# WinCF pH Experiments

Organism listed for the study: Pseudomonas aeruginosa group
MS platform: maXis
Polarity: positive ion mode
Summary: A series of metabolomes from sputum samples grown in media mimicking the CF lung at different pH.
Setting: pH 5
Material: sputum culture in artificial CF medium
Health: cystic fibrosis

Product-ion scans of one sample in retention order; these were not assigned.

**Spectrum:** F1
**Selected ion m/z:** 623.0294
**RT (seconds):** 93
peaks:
246.184(95)
281.049(93)
289.939(101)
290.935(117)
305.061(135)
329.963(95)
331.981(97)
336.385(115)
340.976(121)
371.030(103)
393.977(105)
394.986(127)
404.356(123)
404.760(147)
415.954(97)
415.990(107)
440.951(89)
457.010(99)
457.985(117)
467.012(145)
473.084(101)
477.989(281)
478.997(97)
480.811(162)
506.750(115)
516.046(113)
526.949(109)
535.792(123)
540.011(665)
541.019(97)
542.026(119)
558.024(164)
560.074(91)
619.861(125)
620.811(111)
623.034(1000)

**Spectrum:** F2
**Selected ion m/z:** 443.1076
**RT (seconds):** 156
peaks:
112.052(130)
117.080(166)
120.084(182)
132.108(148)
136.061(937)
138.075(162)
152.056(1000)
153.051(157)
154.044(124)
161.062(326)
166.058(144)
186.076(119)
199.123(146)
200.139(142)
207.117(137)
213.101(124)
213.139(155)
215.137(148)
216.086(146)
219.153(133)
223.141(126)
230.125(142)
234.049(148)
328.002(124)
332.087(130)
334.965(126)
340.177(128)
345.061(155)
348.046(137)
386.656(166)
389.181(151)
410.184(144)
412.108(153)
440.960(146)
441.152(146)
443.104(177)

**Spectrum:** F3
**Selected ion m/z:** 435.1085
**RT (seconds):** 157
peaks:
112.049(236)
116.068(141)
119.035(139)
120.084(168)
127.045(192)
127.089(161)
130.091(134)
136.063(1000)
137.065(331)
138.061(175)
141.064(151)
148.108(126)
152.057(153)
161.061(156)
167.096(126)
183.100(139)
203.106(131)
207.071(151)
209.092(139)
216.091(331)
227.089(136)
240.180(151)
243.118(165)
271.138(129)
272.170(126)
274.115(170)
276.156(151)
306.991(175)
345.203(153)
353.170(148)
367.207(156)
367.340(158)
396.085(163)
397.210(146)
404.189(126)
415.221(195)

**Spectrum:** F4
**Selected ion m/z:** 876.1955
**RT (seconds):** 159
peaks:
112.049(149)
127.060(124)
129.107(73)
135.030(88)
151.947(84)
152.056(1000)
154.039(73)
161.027(95)
161.058(439)
162.061(124)
186.074(86)
197.019(76)
198.008(93)
204.084(78)
207.073(149)
216.082(72)
225.083(127)
232.085(153)
233.083(91)
267.104(84)
277.045(135)
285.160(89)
305.052(165)
305.110(96)
323.067(82)
385.085(85)
403.091(111)
416.064(81)
474.114(81)
483.048(107)
580.385(78)
583.108(91)
602.173(76)
627.113(109)
729.615(99)
865.299(91)

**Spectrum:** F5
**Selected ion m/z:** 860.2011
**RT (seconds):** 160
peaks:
50.034(79)
112.052(71)
127.048(107)
136.062(1000)
137.042(95)
137.070(84)
152.055(178)
161.059(112)
170.109(70)
179.067(88)
262.135(126)
277.866(113)
287.100(93)
305.056(219)
305.109(95)
306.042(79)
306.069(116)
314.081(93)
322.768(87)
345.052(73)
405.093(90)
421.172(79)
446.172(95)
458.125(87)
475.054(73)
483.065(76)
538.147(68)
539.240(88)
569.163(118)
622.041(76)
627.108(107)
636.130(101)
739.334(87)
795.373(82)
858.419(85)
860.195(71)

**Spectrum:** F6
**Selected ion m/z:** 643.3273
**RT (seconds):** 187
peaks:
120.080(167)
126.055(136)
132.102(142)
155.050(130)
168.059(118)
171.108(112)
173.054(205)
182.031(114)
188.809(142)
199.173(118)
209.094(128)
229.155(1000)
230.156(506)
232.165(116)
245.064(122)
250.847(187)
286.135(293)
287.145(156)
335.216(122)
343.138(122)
352.178(130)
357.202(116)
364.201(118)
367.935(114)
415.176(370)
416.185(114)
417.143(114)
429.033(116)
442.263(120)
465.682(114)
469.270(120)
472.190(138)
513.242(116)
572.758(132)
608.021(120)
631.092(124)

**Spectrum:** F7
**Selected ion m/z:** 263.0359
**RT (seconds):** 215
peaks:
81.071(123)
97.012(147)
105.033(328)
120.023(184)
120.083(110)
121.104(138)
130.107(112)
132.076(112)
132.101(166)
145.001(119)
148.110(138)
153.072(147)
159.021(112)
162.008(197)
168.000(125)
168.064(143)
168.995(1000)
169.995(123)
170.021(106)
170.996(119)
171.041(138)
177.003(153)
180.009(121)
182.075(119)
203.029(136)
223.132(140)
224.026(160)
225.015(166)
227.063(130)
227.182(132)
228.097(119)
233.033(175)
241.053(147)
250.976(138)
252.158(151)
261.119(108)

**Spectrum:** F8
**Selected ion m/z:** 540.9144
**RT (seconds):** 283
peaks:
120.091(32)
121.029(32)
144.071(30)
153.000(324)
175.033(40)
181.064(35)
182.075(38)
200.952(204)
202.951(84)
210.067(308)
210.097(29)
274.024(47)
275.039(43)
290.990(31)
299.111(59)
300.130(32)
302.004(32)
351.787(29)
352.948(1000)
353.947(169)
354.946(961)
355.026(38)
355.948(217)
356.945(55)
377.008(70)
378.024(35)
379.032(615)
380.038(134)
380.176(35)
381.032(609)
382.031(187)
444.925(60)
530.035(35)
538.916(127)
538.978(34)
540.914(403)

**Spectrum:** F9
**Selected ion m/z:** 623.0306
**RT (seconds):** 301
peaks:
137.056(145)
164.927(123)
182.969(127)
208.142(118)
247.133(137)
267.937(130)
290.925(169)
292.195(118)
296.115(172)
296.786(118)
337.174(123)
345.133(132)
351.955(154)
354.931(157)
359.207(145)
368.000(127)
393.250(137)
393.963(120)
416.003(123)
448.934(123)
455.979(414)
461.095(135)
473.080(132)
478.004(272)
487.297(140)
502.214(145)
540.008(495)
540.990(127)
558.021(255)
561.186(127)
565.224(130)
577.310(179)
584.169(147)
589.225(132)
620.312(123)
623.027(1000)

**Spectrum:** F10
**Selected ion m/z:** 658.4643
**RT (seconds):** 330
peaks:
125.065(66)
125.884(55)
132.103(70)
145.176(104)
164.920(76)
175.094(52)
176.979(59)
190.973(100)
244.263(1000)
245.269(264)
246.265(56)
251.058(72)
292.936(66)
302.885(71)
318.944(79)
325.157(62)
337.192(53)
339.250(77)
341.164(65)
342.145(57)
344.139(57)
352.252(59)
365.142(100)
408.039(58)
437.189(79)
448.282(83)
453.207(59)
484.900(55)
511.109(63)
517.664(56)
535.043(71)
564.019(58)
573.158(58)
573.505(53)
574.215(78)
621.258(73)

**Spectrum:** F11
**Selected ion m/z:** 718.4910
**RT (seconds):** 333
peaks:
113.144(41)
120.085(44)
135.106(41)
184.078(46)
232.116(39)
251.158(40)
254.116(51)
256.253(51)
284.301(46)
286.265(40)
301.165(42)
302.117(41)
303.023(39)
303.217(39)
304.066(38)
304.285(1000)
304.325(89)
305.287(184)
306.290(166)
307.312(39)
351.324(51)
394.264(46)
394.896(45)
417.151(51)
418.321(56)
424.016(55)
424.986(40)
437.195(130)
437.269(42)
441.302(53)
467.193(40)
520.227(42)
577.511(78)
617.093(51)
626.401(51)
634.872(40)

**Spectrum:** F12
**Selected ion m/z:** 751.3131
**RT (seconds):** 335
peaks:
145.068(57)
162.927(57)
164.927(73)
178.047(56)
179.091(93)
179.908(74)
184.064(72)
213.046(72)
237.841(83)
260.178(78)
291.197(86)
292.242(89)
333.287(64)
335.213(74)
336.182(68)
337.107(193)
357.142(67)
373.235(75)
378.921(72)
436.086(57)
437.062(61)
437.193(1000)
437.361(62)
438.198(521)
438.251(109)
444.259(74)
457.168(66)
536.866(73)
551.150(57)
555.189(80)
578.080(69)
600.950(63)
627.073(63)
647.304(63)
677.444(89)
748.153(62)

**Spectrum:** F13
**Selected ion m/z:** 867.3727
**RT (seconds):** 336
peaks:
120.076(21)
171.114(20)
247.121(20)
293.355(22)
304.285(27)
307.797(19)
311.262(17)
322.668(16)
355.247(22)
357.762(18)
393.144(16)
415.211(23)
417.176(17)
433.479(23)
437.196(40)
438.198(31)
439.284(20)
447.273(17)
451.110(21)
452.374(18)
452.887(22)
453.097(16)
453.169(1000)
454.066(23)
454.171(276)
455.171(128)
456.168(40)
456.229(28)
456.799(18)
456.860(17)
457.921(22)
467.984(17)
540.894(23)
546.275(19)
551.113(17)
601.989(19)

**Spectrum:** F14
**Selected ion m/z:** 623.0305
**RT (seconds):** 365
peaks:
104.109(305)
125.002(309)
163.140(309)
204.136(257)
228.974(243)
288.165(333)
292.919(262)
295.927(262)
300.286(314)
317.125(262)
329.949(286)
351.324(238)
353.936(243)
356.954(276)
365.136(500)
366.136(243)
371.174(362)
371.770(257)
415.967(305)
420.182(295)
453.186(267)
454.278(286)
459.253(276)
475.229(300)
475.977(290)
477.984(666)
478.044(276)
479.222(238)
499.839(281)
518.773(248)
532.242(238)
540.003(828)
541.014(543)
558.047(281)
562.222(262)
623.038(1000)

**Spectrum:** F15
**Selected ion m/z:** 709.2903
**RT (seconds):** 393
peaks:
106.092(50)
109.871(51)
121.864(52)
123.127(51)
163.905(45)
175.120(58)
183.160(47)
184.072(343)
185.073(169)
186.078(208)
269.139(52)
279.217(43)
287.990(53)
289.828(49)
292.300(50)
309.057(49)
313.328(44)
317.214(84)
321.241(59)
339.320(55)
352.283(43)
356.211(69)
365.136(1000)
365.190(44)
366.141(308)
367.134(59)
377.267(45)
378.028(54)
399.257(48)
410.367(54)
413.251(44)
441.290(51)
447.168(48)
454.181(51)
539.352(47)
706.468(46)

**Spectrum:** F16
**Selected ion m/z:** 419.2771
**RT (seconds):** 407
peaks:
63.043(121)
108.085(87)
125.023(99)
127.037(133)
133.088(73)
136.931(85)
138.068(113)
144.041(126)
149.026(101)
154.170(109)
173.098(80)
180.964(77)
184.070(87)
187.068(87)
199.078(96)
200.097(115)
216.978(89)
239.146(82)
258.284(99)
266.125(87)
270.988(73)
282.314(80)
293.141(125)
294.145(89)
296.294(92)
309.176(118)
317.990(109)
319.921(101)
340.067(87)
369.207(87)
373.247(84)
391.208(89)
395.212(79)
417.261(80)
417.300(99)
419.276(1000)

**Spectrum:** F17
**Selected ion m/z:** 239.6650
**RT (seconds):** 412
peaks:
97.996(215)
105.072(163)
109.075(167)
109.988(271)
113.972(191)
131.084(205)
132.092(233)
134.092(226)
137.094(167)
146.819(260)
148.924(160)
151.091(198)
154.062(174)
154.109(191)
157.032(184)
165.091(226)
165.100(191)
165.145(198)
173.127(281)
174.097(385)
174.133(219)
174.884(212)
182.089(212)
183.109(208)
189.099(212)
195.099(247)
201.080(236)
203.109(219)
204.121(257)
217.040(267)
217.746(212)
218.138(1000)
218.174(233)
226.156(194)
229.097(226)
235.124(208)

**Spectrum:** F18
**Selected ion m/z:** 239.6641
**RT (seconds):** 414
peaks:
97.991(626)
105.038(326)
113.968(279)
119.055(321)
131.978(258)
143.085(374)
152.089(347)
156.092(337)
165.093(384)
165.098(253)
169.104(311)
173.131(684)
174.104(305)
174.130(568)
175.068(311)
181.105(263)
183.083(326)
185.137(253)
186.107(389)
186.134(421)
192.104(300)
192.873(274)
195.079(290)
195.104(263)
196.102(332)
201.105(284)
204.120(721)
217.863(353)
218.135(1000)
222.144(258)
223.144(305)
225.146(337)

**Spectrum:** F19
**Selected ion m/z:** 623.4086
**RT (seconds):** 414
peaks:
157.094(136)
167.107(139)
173.137(139)
184.078(264)
255.214(134)
270.320(143)
279.124(119)
307.706(147)
317.278(132)
319.232(220)
321.241(401)
322.243(224)
323.198(363)
323.257(1000)
324.261(371)
324.850(145)
335.221(124)
341.209(655)
342.216(141)
349.178(132)
350.974(130)
357.183(141)
388.445(141)
396.241(130)
396.953(126)
421.838(158)
477.979(220)
486.894(196)
491.312(151)
505.312(126)
524.403(124)
540.000(185)
541.007(132)
547.354(122)
558.024(128)
574.559(130)

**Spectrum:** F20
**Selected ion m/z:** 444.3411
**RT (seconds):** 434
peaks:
104.103(263)
119.033(223)
120.986(214)
140.141(219)
144.155(219)
149.140(326)
156.136(232)
159.081(196)
160.060(192)
170.078(219)
173.137(353)
184.051(188)
184.075(446)
203.075(286)
204.158(188)
211.107(263)
227.086(232)
257.215(241)
257.253(245)
264.276(205)
273.050(241)
293.689(254)
297.345(179)
298.288(214)
299.106(179)
308.984(179)
309.123(232)
339.229(214)
356.286(254)
367.364(308)
378.217(259)
404.333(201)
421.140(250)
442.274(205)
442.326(281)
444.336(1000)

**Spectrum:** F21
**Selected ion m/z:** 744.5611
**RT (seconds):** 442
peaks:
48.956(56)
133.069(47)
133.091(73)
146.984(50)
164.005(80)
178.110(67)
183.849(63)
184.073(1000)
185.077(94)
199.117(48)
238.185(44)
240.097(43)
261.151(45)
267.259(71)
272.790(46)
286.225(59)
309.196(54)
331.229(43)
363.306(55)
377.170(43)
380.819(48)
411.023(51)
418.297(48)
444.347(48)
492.277(49)
537.487(45)
601.517(75)
602.539(76)
603.532(149)
603.613(44)
604.542(116)
605.552(184)
626.411(45)
684.582(50)
709.053(46)
727.110(44)

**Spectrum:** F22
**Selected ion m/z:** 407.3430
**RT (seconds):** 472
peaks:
106.036(47)
110.092(40)
121.082(60)
121.100(41)
124.996(99)
127.114(56)
129.053(63)
141.135(39)
148.122(51)
152.104(43)
157.101(47)
182.088(39)
184.075(213)
211.101(38)
217.007(40)
233.217(33)
245.234(41)
264.169(35)
264.270(135)
265.272(34)
266.170(45)
267.049(35)
269.318(34)
271.279(37)
297.074(40)
332.228(47)
336.360(36)
339.316(60)
350.371(45)
366.827(40)
373.308(35)
383.166(50)
390.311(40)
392.352(41)
405.387(54)
407.340(1000)

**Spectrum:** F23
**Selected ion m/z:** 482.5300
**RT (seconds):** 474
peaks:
109.100(131)
121.062(126)
125.133(163)
154.057(169)
163.112(124)
180.893(131)
216.056(124)
225.045(101)
237.182(118)
241.160(101)
254.291(126)
255.289(120)
258.275(120)
259.239(109)
263.236(118)
266.134(101)
292.208(120)
300.075(107)
300.279(111)
310.313(143)
326.287(103)
341.311(109)
346.249(131)
349.225(129)
357.303(101)
365.339(101)
367.314(120)
380.788(143)
403.331(118)
422.302(109)
427.399(103)
433.283(103)
463.116(154)
464.517(193)
480.550(143)
482.531(1000)

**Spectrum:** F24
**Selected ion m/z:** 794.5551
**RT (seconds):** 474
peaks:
155.114(148)
161.082(167)
164.004(164)
164.147(148)
175.149(185)
184.072(1000)
185.073(376)
186.076(227)
238.746(146)
248.253(142)
259.134(167)
265.171(161)
282.310(167)
311.314(167)
351.251(164)
361.259(194)
393.277(188)
403.338(176)
478.339(158)
481.313(173)
482.521(139)
482.556(142)
484.318(158)
495.411(315)
535.434(221)
547.734(209)
600.501(148)
606.538(354)
618.513(148)
635.413(146)
635.511(370)
636.417(151)
637.509(206)
661.280(209)
792.493(164)
792.554(161)

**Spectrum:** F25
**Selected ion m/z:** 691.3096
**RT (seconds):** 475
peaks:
117.091(125)
121.102(108)
125.131(127)
144.074(114)
167.981(166)
184.073(1000)
185.088(132)
224.100(136)
225.877(114)
239.238(106)
267.273(114)
270.183(108)
282.290(304)
299.259(112)
313.268(164)
335.343(121)
339.294(209)
350.244(114)
365.304(173)
377.271(222)
379.272(119)
381.303(110)
393.277(119)
407.251(145)
410.450(112)
429.312(145)
465.235(168)
465.316(123)
522.291(108)
548.277(145)
550.486(108)
551.503(175)
552.501(177)
563.381(121)
689.505(110)
691.318(380)

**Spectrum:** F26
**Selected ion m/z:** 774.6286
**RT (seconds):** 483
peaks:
99.104(45)
119.089(52)
124.095(71)
125.134(67)
125.991(52)
126.052(85)
133.085(52)
136.081(45)
138.059(58)
139.093(46)
140.068(52)
145.992(58)
148.827(43)
150.166(54)
164.007(52)
177.113(44)
178.127(50)
184.074(1000)
185.078(292)
186.078(108)
204.088(72)
229.053(50)
264.264(68)
339.287(54)
375.289(47)
377.383(47)
421.279(49)
518.543(62)
591.517(53)
600.517(46)
606.567(51)
629.560(46)
630.554(47)
633.582(65)
714.442(45)
772.520(52)

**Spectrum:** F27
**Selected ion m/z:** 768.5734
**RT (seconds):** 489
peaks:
101.061(77)
124.998(90)
138.059(94)
151.066(80)
164.006(217)
184.073(1000)
185.076(84)
186.076(143)
192.006(101)
194.998(92)
204.086(269)
205.089(108)
250.180(85)
264.267(208)
265.271(93)
283.079(84)
301.216(90)
383.390(92)
394.749(77)
396.322(93)
404.312(101)
445.319(84)
468.344(89)
509.406(134)
515.503(88)
520.498(105)
521.523(116)
574.480(81)
627.519(88)
628.551(84)
628.626(78)
709.508(94)
710.520(80)
711.546(97)
712.515(81)
766.584(105)

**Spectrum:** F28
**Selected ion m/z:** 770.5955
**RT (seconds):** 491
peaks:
122.966(72)
144.067(64)
168.067(38)
177.085(38)
184.073(1000)
184.126(50)
185.078(91)
186.080(70)
192.100(40)
204.085(153)
206.145(36)
211.170(43)
221.229(40)
250.174(37)
264.267(52)
266.163(35)
301.230(38)
321.137(49)
321.315(40)
341.312(39)
366.143(64)
387.230(44)
403.242(45)
416.246(41)
520.501(83)
563.535(45)
613.252(43)
627.538(37)
631.581(47)
632.635(39)
633.605(37)
707.423(36)
709.500(43)
711.525(57)
768.593(65)
770.602(114)

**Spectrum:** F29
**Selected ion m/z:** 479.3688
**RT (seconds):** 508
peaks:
99.080(193)
109.102(181)
112.110(193)
133.087(189)
137.131(232)
140.152(177)
161.138(177)
166.137(232)
166.175(228)
187.141(217)
226.252(540)
228.190(197)
230.254(272)
240.262(244)
253.144(173)
254.283(540)
255.283(173)
271.210(185)
272.314(217)
282.313(193)
286.314(276)
293.235(228)
304.288(283)
328.168(193)
335.213(205)
356.657(260)
399.340(189)
419.345(1000)
434.459(252)
445.319(197)
462.440(220)
462.504(280)
464.515(346)
474.872(303)
477.339(240)
479.368(500)

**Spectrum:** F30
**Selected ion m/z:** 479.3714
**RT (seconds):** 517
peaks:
110.107(160)
140.084(168)
149.097(135)
183.219(124)
199.047(127)
207.175(152)
209.110(130)
209.168(163)
217.154(152)
226.245(138)
230.249(130)
240.273(124)
254.199(124)
254.284(1000)
255.109(157)
258.270(260)
277.297(171)
282.313(152)
286.311(130)
311.329(141)
324.216(152)
326.281(138)
369.073(122)
387.333(146)
399.130(166)
412.294(174)
413.308(168)
417.305(122)
419.354(268)
420.366(168)
421.365(122)
458.351(144)
458.794(138)
464.522(401)
465.558(122)
477.345(122)

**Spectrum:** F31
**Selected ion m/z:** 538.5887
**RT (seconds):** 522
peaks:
111.001(131)
112.091(104)
138.131(100)
151.151(90)
183.097(91)
184.078(97)
187.143(99)
196.160(95)
212.234(113)
228.126(95)
231.175(142)
234.219(95)
236.164(88)
239.130(82)
255.248(127)
266.192(81)
270.310(168)
281.132(84)
282.312(197)
282.338(120)
284.334(91)
286.312(145)
287.311(84)
318.733(113)
320.293(79)
323.252(90)
333.177(93)
334.935(84)
336.264(88)
366.384(81)
381.311(106)
397.368(149)
451.346(100)
520.569(113)
520.587(120)
538.585(1000)

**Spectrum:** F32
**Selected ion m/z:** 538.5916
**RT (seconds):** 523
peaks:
110.075(244)
121.069(146)
133.082(155)
138.049(120)
140.140(152)
176.036(143)
183.151(143)
185.071(172)
188.066(186)
189.161(146)
199.145(149)
205.130(146)
209.078(135)
213.112(132)
255.213(155)
268.301(129)
282.173(138)
282.260(140)
282.318(476)
283.316(120)
286.305(120)
293.272(149)
347.292(181)
349.318(135)
381.311(152)
397.439(203)
398.367(135)
425.395(123)
439.774(143)
466.462(132)
497.339(132)
520.570(321)
520.670(129)
521.608(123)
536.694(166)
538.587(1000)

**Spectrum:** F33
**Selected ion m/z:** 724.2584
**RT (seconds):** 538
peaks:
97.067(45)
103.851(37)
111.119(34)
125.000(35)
149.060(37)
184.073(793)
185.075(40)
186.078(56)
195.129(36)
230.101(34)
238.252(38)
249.269(43)
251.121(35)
253.252(36)
253.274(41)
286.313(44)
299.312(46)
337.280(68)
339.290(34)
341.307(59)
366.142(34)
495.305(40)
507.373(39)
550.263(38)
583.301(35)
643.296(37)
644.292(38)
683.161(39)
683.232(1000)
683.323(55)
684.235(262)
685.231(288)
686.236(162)
721.600(44)
721.663(45)
722.599(40)

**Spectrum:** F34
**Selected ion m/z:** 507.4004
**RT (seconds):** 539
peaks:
104.918(157)
109.100(131)
123.112(187)
142.948(157)
149.133(155)
159.086(184)
169.053(216)
172.106(131)
189.169(140)
207.103(172)
209.188(155)
253.138(128)
254.249(1000)
254.280(373)
255.251(137)
256.737(160)
258.278(169)
259.246(137)
267.182(189)
282.310(233)
284.234(140)
305.138(198)
324.369(152)
361.259(149)
363.363(152)
372.161(207)
387.356(128)
394.446(134)
447.383(329)
491.823(149)
492.436(146)
492.551(391)
504.373(160)
505.320(134)
505.358(286)
507.399(224)

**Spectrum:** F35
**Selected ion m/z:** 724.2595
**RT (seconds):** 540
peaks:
68.066(41)
101.073(40)
102.067(40)
127.143(44)
133.099(51)
149.099(66)
169.195(43)
184.073(686)
185.075(72)
186.087(47)
221.111(49)
249.156(44)
251.212(51)
279.230(46)
295.114(40)
337.276(64)
447.336(41)
477.066(41)
482.526(42)
484.375(41)
536.129(44)
559.506(40)
580.528(61)
643.294(44)
666.482(44)
668.504(76)
675.836(45)
683.232(1000)
683.319(62)
684.238(467)
685.042(43)
685.233(493)
686.234(123)
686.294(79)
721.591(85)
722.668(58)

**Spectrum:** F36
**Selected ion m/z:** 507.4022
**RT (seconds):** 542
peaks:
109.099(221)
123.119(304)
125.056(262)
140.141(221)
153.111(200)
155.008(246)
167.035(258)
173.077(221)
196.180(254)
202.023(254)
203.200(217)
207.094(192)
207.172(217)
240.260(188)
253.144(213)
254.244(421)
254.288(571)
255.242(204)
256.263(196)
258.271(204)
274.863(221)
280.301(183)
282.312(579)
284.302(188)
286.305(250)
319.921(238)
326.166(275)
362.341(204)
411.363(183)
446.366(192)
447.384(1000)
447.429(192)
448.378(363)
474.453(192)
492.552(696)
507.407(783)

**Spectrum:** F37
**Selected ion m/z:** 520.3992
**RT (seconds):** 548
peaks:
76.969(98)
107.083(79)
109.098(90)
120.091(118)
132.103(67)
134.110(81)
182.080(88)
185.868(87)
197.072(107)
210.077(87)
221.120(67)
230.242(71)
244.260(82)
254.179(115)
254.248(1000)
254.309(96)
255.250(462)
256.258(73)
261.221(91)
265.168(68)
276.228(70)
282.285(107)
315.110(78)
322.314(104)
344.295(71)
347.312(73)
387.215(90)
459.340(141)
461.361(88)
472.380(76)
477.188(90)
477.372(74)
483.526(70)
494.272(99)
518.316(90)
520.399(651)

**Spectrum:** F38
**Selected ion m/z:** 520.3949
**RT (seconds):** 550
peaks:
82.913(78)
110.119(97)
121.095(98)
124.091(119)
126.089(85)
132.099(90)
140.140(86)
150.095(112)
159.116(98)
160.082(76)
181.088(98)
185.164(100)
202.067(78)
222.117(76)
223.120(95)
254.247(1000)
254.937(78)
255.249(192)
256.246(102)
270.310(80)
282.274(83)
306.278(83)
319.220(81)
347.352(81)
359.236(78)
364.291(105)
401.336(85)
429.337(80)
433.416(80)
459.351(80)
459.427(122)
460.373(81)
478.382(107)
482.513(80)
504.582(83)
520.396(512)

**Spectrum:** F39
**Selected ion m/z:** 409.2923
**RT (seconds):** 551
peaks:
95.083(367)
105.068(266)
109.002(515)
109.108(290)
121.100(266)
123.041(402)
123.114(402)
134.024(308)
150.100(308)
153.056(343)
156.131(254)
165.085(278)
184.076(681)
186.092(284)
193.120(651)
194.130(456)
199.235(290)
207.133(385)
207.177(254)
211.138(243)
212.133(249)
221.149(225)
235.163(373)
238.141(249)
249.249(432)
251.158(527)
264.267(674)
268.291(308)
270.305(373)
298.217(1000)
299.222(379)
301.106(296)
307.130(331)
324.351(355)
384.353(320)
407.265(314)

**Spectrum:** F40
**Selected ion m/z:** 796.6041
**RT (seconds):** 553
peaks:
96.100(120)
133.110(121)
138.063(107)
146.984(108)
153.083(126)
157.012(110)
164.010(206)
167.179(113)
170.061(125)
182.206(96)
184.073(1000)
185.073(226)
222.163(171)
224.157(123)
237.145(265)
251.158(389)
252.165(105)
254.295(107)
297.159(126)
312.317(110)
312.358(96)
353.268(98)
363.284(168)
413.264(126)
460.372(258)
481.928(107)
482.532(131)
543.421(108)
620.599(112)
644.590(112)
653.565(401)
654.559(201)
656.548(163)
734.595(98)
735.547(96)
778.826(121)
